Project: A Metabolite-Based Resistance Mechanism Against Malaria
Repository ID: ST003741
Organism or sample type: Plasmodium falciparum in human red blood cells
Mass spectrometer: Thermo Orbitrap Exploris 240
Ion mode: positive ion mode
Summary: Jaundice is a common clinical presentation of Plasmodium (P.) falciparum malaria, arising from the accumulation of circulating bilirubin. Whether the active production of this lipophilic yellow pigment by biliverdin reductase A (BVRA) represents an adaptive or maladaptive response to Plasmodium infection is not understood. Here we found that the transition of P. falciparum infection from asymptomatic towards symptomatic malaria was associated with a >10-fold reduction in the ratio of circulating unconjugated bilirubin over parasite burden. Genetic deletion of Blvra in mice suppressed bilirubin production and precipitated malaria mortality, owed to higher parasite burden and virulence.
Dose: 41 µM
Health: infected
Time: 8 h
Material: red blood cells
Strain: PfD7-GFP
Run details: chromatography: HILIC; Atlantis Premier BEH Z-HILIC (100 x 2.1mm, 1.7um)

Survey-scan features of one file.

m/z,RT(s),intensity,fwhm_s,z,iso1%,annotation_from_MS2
138.0488,158,2.6e6,15,1,5,
753.2167,158,8.0e5,16,1,22,
273.0839,159,3.0e6,13,1,11,
295.0657,159,1.0e6,16,-,-,
355.0628,159,7.4e5,13,1,23,
181.0829,162,6.9e5,13,-,-,
134.1174,163,2.3e6,11,1,7,C6H16NO2+
79.0210,167,3.8e6,15,-,-,
68.4644,171,5.9e5,18,-,-,
61.0395,173,9.5e5,10,1,4,
74.0963,179,9.6e5,8,-,-,
79.0210,181,3.1e6,10,-,-,
202.1798,181,1.4e6,17,1,12,4-Hydroxy-1-(2-hydroxyethyl)-2;2;6;6-tetramethylpiperidine; C11H23NO2 [M+H]+
60.0442,182,9.2e5,9,-,-,
247.1437,184,1.1e7,16,1,15,Hypaphorine; C14H18N2O2 [M+H]+
188.0703,184,1.1e6,16,1,12,
218.1383,187,2.4e6,8,-,-,
263.1386,188,8.3e5,26,1,17,C14H19N2O3+
79.0211,189,2.5e6,6,-,-,
79.0210,190,2.7e6,11,-,-,
218.1383,197,5.2e6,10,1,11,
74.0963,197,1.1e6,10,-,-,
79.0210,199,2.2e6,7,-,-,
79.0210,201,2.3e6,8,-,-,
74.0963,201,1.1e6,6,-,-,
74.0963,205,1.1e6,11,-,-,
104.1067,210,3.5e7,5,1,4,C5H14NO [M]+
104.1068,211,4.2e7,5,-,-,C5H14NO [M]+
104.1067,216,8.7e7,6,-,-,C5H14NO [M]+
104.1067,219,9.5e7,9,1,0,Choline; C5H14NO [M]+
105.1099,222,5.2e6,6,1,2,
60.0442,223,9.2e5,29,-,-,
105.1099,224,5.1e6,5,1,2,
104.1091,225,8.7e5,6,-,-,
60.0443,225,8.1e5,7,-,-,
105.1100,227,4.4e6,7,-,-,
104.1067,227,7.5e7,4,1,0,C5H14NO+
104.1067,229,9.3e7,10,1,0,C5H14NO [M]+
74.0962,229,1.2e6,13,-,-,
79.0210,233,1.5e6,10,-,-,
74.0962,236,1.1e6,12,-,-,
104.1068,237,6.5e6,4,-,-,C5H14NO [M]+
161.1362,239,5.8e5,5,-,-,
79.0210,243,1.4e6,16,-,-,
79.0210,244,1.3e6,5,-,-,
60.0442,246,8.2e5,21,-,-,
160.1329,252,1.8e7,19,1,0,C8H18NO2+
161.1362,252,1.7e6,19,1,5,
79.0210,261,1.1e6,11,-,-,
74.0963,264,9.3e5,5,-,-,
74.0963,268,8.9e5,30,-,-,
79.0210,270,9.5e5,5,-,-,
79.0210,273,9.1e5,23,-,-,
90.0911,274,5.8e5,8,1,5,C4H12NO+
132.1016,280,1.6e6,6,-,-,C6H14NO2+
120.0805,281,2.4e6,9,-,-,C8H10N+
132.1016,285,5.3e6,5,-,-,
190.0122,286,1.2e6,5,-,-,
86.0962,288,1.1e6,5,-,-,C5H12N+
167.0894,288,2.0e6,6,-,-,
152.0564,288,1.0e6,5,-,-,guanine; C5H5N5O [M+H]+
132.1017,290,1.3e7,5,-,-,
152.0564,292,1.1e6,8,-,-,guanine; C5H5N5O [M+H]+
174.0382,292,8.2e5,10,1,6,
781.2539,292,8.0e5,21,-,-,
172.1060,293,1.1e7,18,1,0,
120.0805,293,3.5e6,9,1,8,C8H10N+
190.0122,293,1.7e6,8,1,5,
166.0859,294,2.6e7,19,1,10,C9H12NO2+
126.1007,294,1.1e6,15,1,3,
120.0806,295,3.4e6,6,1,9,C8H10N+
132.1017,296,2.7e7,6,-,-,
79.0210,296,7.7e5,12,-,-,
86.0962,297,3.3e6,4,-,-,C5H12N+
224.1277,298,3.7e6,19,1,11,C12H18NO3+
86.0962,299,3.6e6,5,-,-,C5H12N+
167.0893,299,2.2e6,6,-,-,
86.0962,303,6.1e6,7,-,-,C5H12N+
139.1188,305,5.3e6,6,-,-,
204.1226,308,3.7e7,25,1,10,Acetylcarnitine; C9H17NO4 [M+H]+
86.0962,309,6.5e6,6,1,6,C5H12N+
747.2697,309,1.3e6,18,1,44,C33H38F3N8O9+
132.1016,310,5.3e7,6,1,7,
92.1100,311,6.2e5,8,-,-,
86.0962,312,5.9e6,5,-,-,C5H12N+
132.1017,313,3.3e7,6,-,-,
79.0210,315,6.7e5,19,-,-,
74.0963,316,7.4e5,17,-,-,
262.1644,317,4.4e6,18,1,13,CAR 5:0;O; C12H23NO5 [M+H]+
172.1329,321,6.4e5,25,-,-,
144.1016,322,6.3e6,4,-,-,
292.1320,324,9.5e5,19,1,13,
86.0963,333,5.3e6,5,1,7,C5H12N+
139.1188,334,5.3e6,6,-,-,
747.2698,334,7.8e5,20,1,45,
144.1016,335,3.8e7,11,1,7,
133.1050,336,2.8e6,14,1,3,
86.0962,337,6.5e6,6,1,5,C5H12N+
132.1017,337,4.2e7,10,1,6,C6H14NO2+
221.0917,337,2.6e6,10,1,11,
